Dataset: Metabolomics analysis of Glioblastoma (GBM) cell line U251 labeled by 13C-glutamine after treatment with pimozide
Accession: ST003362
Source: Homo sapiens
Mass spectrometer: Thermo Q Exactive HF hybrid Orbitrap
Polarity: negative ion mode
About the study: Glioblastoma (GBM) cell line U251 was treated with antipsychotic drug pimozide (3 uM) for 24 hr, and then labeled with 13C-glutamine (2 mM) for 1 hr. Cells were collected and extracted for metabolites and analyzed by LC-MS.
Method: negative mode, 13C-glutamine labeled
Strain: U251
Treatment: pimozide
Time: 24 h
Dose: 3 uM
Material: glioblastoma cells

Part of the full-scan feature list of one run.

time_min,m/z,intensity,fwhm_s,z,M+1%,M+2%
6.56,630.424,2.3e6,2,1,4,89
6.56,182.834,1.7e7,3,-,-,-
6.56,408.626,9.5e6,2,-,-,-
6.56,262.758,3.7e6,2,-,-,-
6.57,112.896,2.7e7,3,-,-,-
6.58,316.723,5.1e6,1,-,-,-
6.58,318.720,4.2e6,1,-,-,-
6.58,314.725,2.8e6,1,-,-,-
6.58,390.655,2.1e6,1,-,-,-
6.58,392.652,1.9e6,1,-,-,-
6.58,242.790,2.6e6,1,-,-,-
6.58,168.858,3.4e6,1,-,-,-
6.58,166.861,3.2e6,1,-,-,-
6.58,300.749,2.7e6,1,-,-,-
6.58,302.746,1.9e6,1,-,-,-
6.59,284.774,2.3e6,1,-,-,-
6.59,102.957,3.1e6,3,-,-,-
6.59,96.922,1.3e7,3,-,-,-
6.60,210.842,2.4e6,2,-,-,-
6.60,208.845,2.0e6,2,-,-,-
6.60,92.928,1.1e8,3,-,-,-
6.60,94.925,7.7e7,3,-,-,-
6.60,150.887,7.2e6,2,-,-,-
6.60,152.884,7.2e6,2,-,-,-
6.60,268.800,2.6e6,2,-,-,-
6.60,154.881,2.4e6,2,-,-,-
6.64,80.975,3.1e6,7,1,1,47
6.64,61.988,6.3e6,5,-,-,-
6.66,128.035,5.6e6,6,1,6,3
6.66,117.019,2.0e6,7,-,-,-
6.66,133.052,3.9e6,6,-,-,-
6.66,208.934,1.7e7,1,-,-,-
6.66,150.031,2.3e6,1,-,-,-
6.66,160.842,4.4e7,1,-,-,-
6.66,162.839,4.0e7,1,1,2,32
6.66,134.895,1.4e7,2,-,-,-
6.66,210.931,1.0e7,1,-,-,-
6.66,152.996,8.9e6,3,1,3,-
6.66,136.892,4.7e6,2,-,-,-
6.66,147.030,2.6e6,2,1,4,-
6.66,158.847,2.5e6,1,-,-,-
6.66,286.911,2.3e6,1,-,-,-
6.66,288.908,2.1e6,1,-,-,-
6.66,212.927,2.0e6,1,-,-,-
6.67,174.041,9.2e7,1,1,6,1
6.67,215.033,2.7e7,1,1,7,32
6.67,192.034,6.0e6,1,1,7,4
6.67,206.067,5.5e6,1,1,8,-
6.67,260.965,1.9e6,1,1,16,48
6.67,178.054,1.9e6,1,-,-,-
6.67,153.869,5.5e6,2,-,-,-
6.67,155.866,3.6e6,2,-,-,-
6.67,130.051,2.7e6,1,1,5,7
6.67,226.985,1.9e6,2,1,12,11
6.67,197.808,1.4e8,5,-,-,-
6.67,195.811,1.2e8,5,-,-,-
6.67,199.805,6.6e7,5,1,2,22
6.67,193.816,6.9e6,5,-,-,-
6.67,174.840,5.4e6,3,-,-,-
6.67,172.843,5.3e6,3,-,-,-
6.67,198.808,3.0e6,5,-,-,-
6.67,196.811,2.3e6,5,-,-,-
6.69,120.012,2.8e6,3,1,3,-
6.75,257.819,3.0e7,7,-,-,-
6.75,259.816,1.0e7,7,-,-,-
6.75,256.822,2.1e6,7,-,-,-
6.75,258.818,2.0e6,7,-,-,-
6.76,255.822,3.1e7,7,-,-,-
6.78,135.030,1.1e7,5,1,4,-
6.79,179.056,1.9e6,3,1,7,-
6.81,140.986,3.6e6,9,-,-,-
6.82,133.014,6.1e7,3,1,6,11
6.82,137.028,5.8e7,3,-,-,-
6.82,136.024,1.6e7,3,-,-,-
6.82,119.017,3.0e6,3,-,-,-
6.82,115.004,3.0e6,3,1,7,12
6.82,208.934,2.5e6,1,-,-,-
6.83,85.004,8.6e6,11,1,2,-
6.84,104.954,1.9e6,4,-,-,-
6.84,102.957,6.0e6,4,-,-,-
6.85,128.960,2.3e7,1,1,2,7
6.85,142.975,4.9e6,1,-,-,-
6.85,362.911,2.6e6,1,1,6,14
6.85,196.947,2.3e6,1,-,-,-
6.85,430.899,2.3e6,1,1,8,15
6.85,348.896,2.2e6,1,1,6,17
6.85,346.937,8.4e6,1,1,8,8
6.85,264.934,8.3e6,1,1,5,8
6.85,332.921,7.1e6,1,1,7,8
6.85,278.950,6.6e6,1,1,5,7
6.85,360.953,4.1e6,1,1,7,8
6.85,498.886,1.9e6,1,1,11,17
6.85,292.965,1.9e6,1,1,7,5
6.86,414.924,6.0e6,1,1,8,9
6.86,482.912,4.7e6,1,1,9,10
6.86,428.940,4.0e6,1,1,9,9
6.86,496.927,3.7e6,2,1,11,9
6.86,400.909,3.5e6,1,1,8,8
6.86,564.915,2.6e6,2,1,15,8
6.86,468.896,2.3e6,1,1,8,5
